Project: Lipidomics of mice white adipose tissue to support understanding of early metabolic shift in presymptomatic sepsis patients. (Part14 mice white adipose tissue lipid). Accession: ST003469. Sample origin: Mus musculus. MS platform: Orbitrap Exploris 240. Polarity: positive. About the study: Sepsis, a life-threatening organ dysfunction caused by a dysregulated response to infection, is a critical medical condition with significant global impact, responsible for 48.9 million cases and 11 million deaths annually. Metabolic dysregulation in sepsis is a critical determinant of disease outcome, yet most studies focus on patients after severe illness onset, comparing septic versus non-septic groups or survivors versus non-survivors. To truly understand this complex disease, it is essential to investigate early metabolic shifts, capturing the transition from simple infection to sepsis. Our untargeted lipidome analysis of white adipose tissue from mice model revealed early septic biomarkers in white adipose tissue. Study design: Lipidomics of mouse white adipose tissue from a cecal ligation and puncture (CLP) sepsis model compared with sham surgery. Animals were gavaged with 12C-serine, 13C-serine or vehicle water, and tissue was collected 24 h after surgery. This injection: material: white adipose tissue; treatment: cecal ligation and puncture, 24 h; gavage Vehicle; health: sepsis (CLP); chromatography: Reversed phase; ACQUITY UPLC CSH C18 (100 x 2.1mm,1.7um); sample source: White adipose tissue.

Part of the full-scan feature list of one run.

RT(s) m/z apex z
676 635.465 7.1e6 -
678 630.509 2.2e7 1
682 834.220 9.6e6 1
698 704.583 7.7e6 1
699 676.552 3.1e7 1
699 681.507 1.2e7 1
699 732.614 1.0e7 1
699 697.481 8.2e6 1
700 702.543 5.3e7 1
714 752.559 1.3e7 1
714 838.632 8.3e6 1
724 613.480 1.4e7 1
724 636.556 1.1e7 1
724 664.588 9.0e6 1
724 608.525 3.1e7 1
724 762.601 1.4e7 1
735 684.203 1.0e7 1
744 702.567 3.5e7 1
744 730.598 1.0e7 1
744 723.496 9.4e6 1
744 694.598 8.9e6 1
744 758.630 8.4e6 1
744 707.522 1.3e7 1
745 638.536 7.1e6 1
748 811.669 8.4e6 1
750 810.598 9.5e6 1
751 788.616 2.6e8 1
752 892.298 3.1e7 1
760 677.454 1.6e7 1
760 684.556 1.2e7 1
761 661.480 2.1e7 1
762 656.525 6.4e7 1
771 594.509 1.2e7 1
786 682.541 1.6e7 1
786 599.465 7.1e6 1
786 594.509 2.5e7 1
786 634.541 1.1e7 1
788 774.253 9.9e6 1
788 664.551 5.4e7 1
788 669.507 1.4e7 1
788 706.598 7.6e6 1
788 746.629 7.6e6 1
789 690.567 3.3e7 1
789 720.614 1.6e7 1
789 495.477 1.4e7 1
789 512.504 1.1e7 1
789 568.567 1.0e7 1
789 695.522 9.4e6 1
790 728.583 8.1e6 1
790 620.525 4.6e7 1
790 840.648 1.4e7 1
790 625.480 9.5e6 1
791 1072.308 4.9e8 1
791 1128.370 2.8e7 1
791 1100.338 1.5e7 1
791 1115.350 9.6e6 1
791 202.078 9.0e6 -
791 1114.349 8.4e6 -
792 746.569 7.6e7 1
792 984.237 1.3e7 1
793 636.557 8.0e6 1
794 848.272 2.4e7 1
794 708.614 9.1e6 1
794 652.552 2.1e7 1
795 799.669 7.8e6 1
796 632.525 1.6e8 1
796 637.480 2.7e7 1
796 403.284 1.6e7 1
796 653.454 1.2e7 1
796 660.555 8.0e6 1
798 642.546 2.3e7 1
798 536.613 8.8e6 1
799 596.525 8.2e7 1
799 601.480 1.6e7 1
799 341.305 1.2e7 1
799 652.587 1.1e7 1
799 670.541 8.1e6 1
800 622.541 1.2e8 1
800 652.551 5.5e7 1
800 678.603 2.5e7 1
800 627.496 2.2e7 1
800 708.614 1.9e7 1
800 367.321 1.2e7 1
800 657.507 1.0e7 1
801 664.587 8.9e6 1
801 517.461 7.0e6 1
801 658.541 3.0e7 1
801 650.572 9.9e6 -
802 716.582 8.8e7 1
802 737.511 8.5e6 1
803 829.679 8.8e7 1
803 721.538 1.7e7 1
803 802.631 1.5e7 1
803 772.647 1.4e7 1
803 1044.203 9.0e6 1
803 744.614 8.5e6 1
803 467.446 6.9e7 1
803 826.632 1.9e7 1
803 489.428 7.1e6 1
804 608.525 4.4e7 1
804 613.480 8.0e6 1
804 780.590 7.1e6 1
805 702.567 6.7e7 1
805 758.629 1.6e7 1
805 707.522 1.4e7 1
806 670.541 3.6e7 1
806 644.562 1.0e7 1
807 683.522 9.0e6 1
808 652.551 2.5e7 1
808 708.614 7.1e6 1
809 1040.299 1.4e7 1
809 639.496 1.3e7 1
810 634.541 9.8e7 1
810 984.237 3.1e7 1
810 760.645 1.3e8 1
810 732.614 3.6e7 1
810 746.630 3.0e7 1
810 730.600 8.8e6 1
811 704.582 9.4e8 1
811 725.512 3.8e7 1
811 658.541 2.3e7 1
811 1396.086 1.4e7 1
812 709.538 1.1e8 1
812 678.567 5.4e7 1
812 924.270 2.6e7 1
812 646.541 7.4e6 1
813 730.574 1.4e7 1
813 727.584 1.2e7 -
814 966.317 1.3e8 1
814 982.257 1.1e7 1
814 615.496 7.1e6 1
815 728.583 4.8e7 1
815 610.541 3.9e7 1
815 664.552 1.3e7 1
815 660.555 1.0e7 1
815 733.538 8.0e6 1
816 813.684 1.2e8 1
816 835.666 8.4e6 1
816 784.645 7.9e6 1
816 1202.389 3.8e7 1
816 1188.364 8.8e6 1
817 1146.327 4.2e8 1
817 662.608 2.4e7 1
817 1175.358 1.2e7 1
817 202.078 1.1e7 1
817 644.598 1.1e7 1
817 1174.356 1.0e7 -
818 720.614 3.2e7 1
818 788.670 2.0e7 1
818 776.677 1.2e7 1
818 790.632 1.0e7 1
818 523.508 1.1e7 1
819 646.541 2.4e7 1
819 716.583 2.1e7 1
819 778.691 2.0e7 1
819 758.222 1.9e7 1
819 641.512 1.4e7 1
819 727.585 1.0e7 -
819 1135.255 7.9e6 1
819 678.603 7.3e6 1
819 381.336 1.2e7 1
819 654.546 1.0e7 1
819 517.461 9.1e6 1
819 664.587 8.7e6 1
820 636.556 1.4e8 1
820 722.629 1.1e8 1
820 671.522 4.2e7 1
820 692.619 2.8e7 1
820 694.597 2.4e7 1
820 708.614 1.8e7 1
820 687.496 1.5e7 1
821 730.598 6.3e8 1
821 666.567 4.8e8 1
821 786.661 8.5e7 1
821 735.553 5.2e7 1
821 751.527 2.3e7 1
821 843.697 8.1e6 1
821 690.567 7.2e6 1
822 758.629 2.6e7 1
822 842.663 2.3e7 1
822 772.646 2.2e7 1
822 816.648 2.2e7 1
823 662.572 9.8e6 1
824 718.598 2.1e8 1
824 774.660 3.9e7 1
824 716.583 3.3e7 1
824 922.291 2.5e7 1
824 739.527 1.4e7 1
824 760.644 1.2e7 -
826 684.556 2.1e8 1
826 689.512 2.4e7 1
826 926.269 1.7e7 1
826 427.284 9.7e6 1
826 705.486 9.2e6 1
827 713.512 1.1e7 1
827 481.462 9.9e6 1
828 678.567 7.5e6 1
829 718.598 4.0e8 1
829 622.541 1.9e8 1
829 774.660 5.5e7 1
829 723.553 4.9e7 1
829 739.527 2.1e7 1
829 746.629 1.9e7 1
829 627.496 1.9e7 1
829 734.630 1.7e7 1
829 760.646 1.5e7 1
829 365.269 1.2e7 1
829 678.603 1.0e7 1
830 692.582 2.2e8 1
830 748.645 3.6e7 1
830 650.608 1.8e7 1
830 648.556 1.1e7 1
830 632.598 9.0e6 1
830 815.700 7.5e6 1
830 664.588 7.1e6 1
831 697.538 2.6e7 1
831 1238.177 1.4e7 1
831 1236.177 1.0e7 1
831 1176.209 9.8e6 1
831 1292.239 7.4e6 1
832 756.614 9.7e6 1
833 1026.193 1.3e7 1
833 680.583 1.3e8 1
833 736.645 3.4e7 1
833 722.630 1.3e7 1
833 686.541 1.1e7 1
833 701.512 1.1e7 1
834 744.614 2.9e7 1
835 676.624 8.2e6 1
836 1220.345 3.1e8 1
836 1276.408 3.8e7 1
836 1262.381 7.7e6 1
836 686.572 1.4e7 1
836 1248.374 9.2e6 1
836 801.684 9.1e6 1
838 660.556 1.0e8 1
838 685.538 3.0e7 1
838 665.512 1.2e7 1
838 650.572 1.1e7 1
838 770.630 9.9e6 1
838 403.284 8.0e6 1
838 680.583 1.8e8 1
838 624.556 1.5e8 1
838 1040.336 8.2e7 1
838 629.512 2.6e7 1
838 369.336 2.2e7 1
838 519.477 1.5e7 1
838 708.613 1.5e7 1
838 652.588 1.5e7 1
838 701.512 1.2e7 1
838 698.572 8.5e6 1
838 645.486 7.2e6 1
839 680.618 3.5e7 1
839 666.603 1.3e7 1
841 730.598 2.7e8 1
841 786.660 6.8e7 1
841 735.553 3.6e7 -
841 772.645 2.2e7 1
841 758.629 2.0e7 1
841 751.527 1.5e7 1
842 1176.210 2.1e7 1
842 1232.272 1.0e7 1
842 706.598 3.1e7 1
842 676.588 8.5e6 1
843 1074.287 7.8e6 1
844 641.512 3.6e7 1
844 663.454 1.0e7 1
844 636.556 1.3e8 1
844 379.284 8.3e6 1
845 737.569 1.6e8 1
845 756.614 9.7e6 1
846 753.543 5.2e7 1
846 1452.149 2.8e7 1
846 732.613 2.4e9 1
846 202.078 1.8e7 1
846 1116.243 1.8e7 1
846 477.394 7.5e6 1
847 788.676 3.3e8 1
847 664.624 1.1e8 1
847 774.661 6.0e7 1
847 760.644 5.7e7 1
848 646.613 5.6e7 1
848 997.310 1.3e7 1
848 996.309 1.3e7 -
848 737.712 7.8e6 1
848 686.607 9.4e6 1
848 638.608 8.7e6 1
848 495.477 7.1e6 1
849 662.572 1.7e7 1
849 1176.210 1.2e7 1
849 1232.272 7.9e6 1
850 692.583 2.0e7 1
850 814.692 1.8e7 -
850 786.660 8.6e6 1
850 674.572 7.4e6 1
850 832.240 7.3e6 1
850 748.645 2.5e7 1
850 763.585 1.5e7 1
850 824.676 1.1e7 1
850 804.708 9.9e6 1
850 800.677 9.8e6 1
850 779.559 7.0e6 1
851 686.572 1.1e7 1
851 690.639 8.5e6 1
851 818.663 7.1e6 1
852 1294.364 1.9e8 1
852 744.614 1.8e7 1
853 1350.427 2.8e7 1
853 815.698 2.2e7 1
853 643.527 2.2e7 1
854 638.572 1.4e8 1
854 383.352 1.9e7 1
854 519.477 1.3e7 1
854 680.619 1.1e7 1
854 666.603 1.0e7 1
855 694.598 5.9e8 1
855 750.661 1.1e8 1
855 699.553 6.3e7 1
855 722.629 3.3e7 1
855 736.645 3.3e7 1
855 715.527 2.8e7 1
855 844.679 1.5e7 1
855 1376.117 7.2e6 1
855 614.572 2.4e7 1
855 814.692 1.7e7 -
855 579.534 1.1e7 1
855 619.528 7.3e6 1
856 758.629 9.9e7 1
856 763.585 1.3e7 -
856 788.677 9.8e6 1
857 746.629 2.0e8 1
857 802.692 2.9e7 1
857 767.559 1.3e7 1
857 751.585 3.3e7 1
858 1114.355 8.2e7 1
858 1170.417 7.8e6 1
859 784.645 1.4e7 1
859 650.572 1.2e7 1
862 648.629 1.4e7 1
863 678.640 2.2e7 1
863 700.622 7.1e6 1
863 688.588 2.0e7 1
863 660.629 9.6e6 1
863 812.700 7.3e6 1
864 720.614 6.0e7 1
864 772.645 1.7e7 1
864 725.569 1.4e7 1
864 776.676 1.4e7 1
865 764.676 1.8e7 1
865 652.588 1.4e7 -
865 762.661 7.7e6 1
865 708.614 6.9e7 1
865 713.569 1.6e7 1
867 1368.383 1.3e8 1
867 1425.446 3.0e7 1
867 1424.446 2.1e7 -
868 678.604 2.1e7 1
868 683.559 7.9e6 1
869 648.607 2.0e7 1
869 810.661 9.5e6 1
870 798.661 1.3e7 1
872 758.630 1.7e7 1
872 734.629 1.3e7 1
872 592.676 7.3e6 1
873 704.619 8.6e6 1
874 784.645 1.0e7 1
876 1188.373 3.6e7 1
876 1245.437 7.0e6 1
876 802.692 2.2e7 1
876 781.574 1.5e7 1
876 986.757 8.3e6 1
877 760.645 1.7e8 1
877 816.707 4.5e7 1
877 765.600 3.6e7 1
878 666.603 7.2e6 1
878 786.660 1.0e8 1
878 842.723 2.3e7 1
878 807.590 8.3e6 1
878 814.691 7.3e6 1
879 791.616 2.1e7 1
879 776.676 1.2e7 1
880 1442.402 7.6e7 1
883 872.711 1.1e7 1
884 727.585 1.5e7 1
884 812.676 1.2e7 1
884 678.604 7.2e6 1
885 722.629 5.8e7 1
885 778.692 1.8e7 1
885 764.677 8.5e6 1
885 642.603 1.5e7 1
885 647.559 9.8e6 1
886 748.645 2.9e7 1
887 804.708 1.0e7 1
887 753.600 7.8e6 1
891 1262.393 2.5e7 1
891 774.660 1.8e7 1
891 704.619 8.8e6 1
891 800.676 5.2e7 1
891 805.632 1.2e7 1
891 856.739 1.2e7 1
